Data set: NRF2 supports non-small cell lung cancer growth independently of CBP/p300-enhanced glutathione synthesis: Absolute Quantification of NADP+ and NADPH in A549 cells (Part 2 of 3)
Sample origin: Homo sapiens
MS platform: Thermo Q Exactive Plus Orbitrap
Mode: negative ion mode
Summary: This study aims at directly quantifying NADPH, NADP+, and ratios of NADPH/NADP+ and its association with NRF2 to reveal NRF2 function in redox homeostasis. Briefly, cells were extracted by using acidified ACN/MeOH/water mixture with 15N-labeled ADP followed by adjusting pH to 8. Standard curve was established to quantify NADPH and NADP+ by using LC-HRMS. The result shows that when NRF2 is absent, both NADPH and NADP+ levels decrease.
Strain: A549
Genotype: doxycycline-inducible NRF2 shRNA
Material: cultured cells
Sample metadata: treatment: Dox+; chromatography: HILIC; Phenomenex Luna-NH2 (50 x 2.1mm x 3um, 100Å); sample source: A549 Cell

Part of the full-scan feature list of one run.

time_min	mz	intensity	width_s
0.70	300.010	8.3e5	8
0.70	385.991	6.9e5	4
0.70	439.243	5.8e5	3
0.70	219.007	4.9e5	27
0.70	208.006	4.6e5	5
0.70	294.961	4.6e5	11
0.70	534.024	4.5e5	4
0.70	376.964	4.3e5	10
0.70	273.998	3.7e5	5
0.70	356.002	3.3e5	3
0.70	125.097	2.9e5	4
0.70	307.985	2.9e5	5
0.70	554.371	2.3e5	5
0.70	229.044	2.1e5	3
0.70	464.971	2.1e5	7
0.70	364.061	2.1e5	2
0.70	101.072	2.0e5	7
0.70	325.126	1.8e5	5
0.70	557.037	1.8e5	4
0.70	410.009	1.8e5	5
0.70	197.043	1.6e5	3
0.70	245.037	1.6e5	2
0.70	146.065	1.9e6	7
0.70	303.988	6.3e5	5
0.70	322.956	3.3e5	5
0.70	243.030	3.2e5	5
0.70	521.246	2.2e5	2
0.70	453.979	1.5e5	2
0.71	407.281	1.3e6	5
0.71	221.985	1.2e6	5
0.71	527.324	5.9e5	5
0.71	134.048	4.8e5	8
0.71	281.997	3.6e5	7
0.71	265.048	1.8e5	3
0.71	284.052	1.7e5	3
0.71	489.287	1.7e5	6
0.71	399.038	1.5e5	6
0.71	365.223	1.5e5	3
0.71	397.987	1.5e5	2
0.71	539.000	1.4e5	2
0.71	539.360	1.1e5	3
0.71	292.059	1.4e6	5
0.71	108.013	1.2e6	6
0.71	63.963	1.2e6	6
0.71	485.313	1.2e6	5
0.71	433.297	7.3e5	5
0.71	207.014	4.2e5	4
0.71	541.339	2.8e5	5
0.71	479.303	2.8e5	4
0.71	146.059	2.6e5	7
0.71	390.255	2.4e5	6
0.71	480.287	2.3e5	6
0.71	81.953	2.3e5	5
0.71	635.359	2.1e5	5
0.71	425.292	2.1e5	4
0.71	71.014	1.9e5	4
0.71	450.981	1.7e5	6
0.71	174.089	1.5e5	6
0.71	568.984	1.3e5	1
0.72	497.313	1.5e6	5
0.72	118.051	1.4e6	3
0.72	449.292	9.5e5	5
0.72	523.329	7.2e5	5
0.72	509.313	5.2e5	6
0.72	467.302	5.2e5	5
0.72	468.286	4.9e5	5
0.72	525.308	4.2e5	5
0.72	537.344	3.9e5	5
0.72	124.012	3.4e5	6
0.72	494.302	3.2e5	6
0.72	483.298	3.1e5	5
0.72	176.000	2.6e5	6
0.72	454.271	2.5e5	5
0.72	567.319	2.5e5	5
0.72	273.128	2.3e5	4
0.72	584.953	2.0e5	6
0.72	505.319	1.9e5	4
0.72	456.996	1.8e5	8
0.72	565.340	1.7e5	5
0.72	280.985	1.5e5	3
0.72	432.265	1.4e5	5
0.72	102.056	7.9e5	7
0.72	513.308	5.4e5	5
0.72	553.340	5.2e5	5
0.72	461.292	5.0e5	5
0.72	119.017	4.0e5	6
0.72	525.344	3.8e5	5
0.72	115.040	3.6e5	18
0.72	126.012	3.3e5	7
0.72	475.307	3.2e5	4
0.72	463.308	3.1e5	5
0.72	447.276	3.0e5	5
0.72	257.047	2.7e5	9
0.72	64.970	2.5e5	6
0.72	471.297	2.5e5	5
0.72	442.271	2.0e5	4
0.72	163.019	1.9e5	5
0.72	567.355	1.8e5	3
0.73	207.070	1.1e6	6
0.73	539.324	6.7e5	5
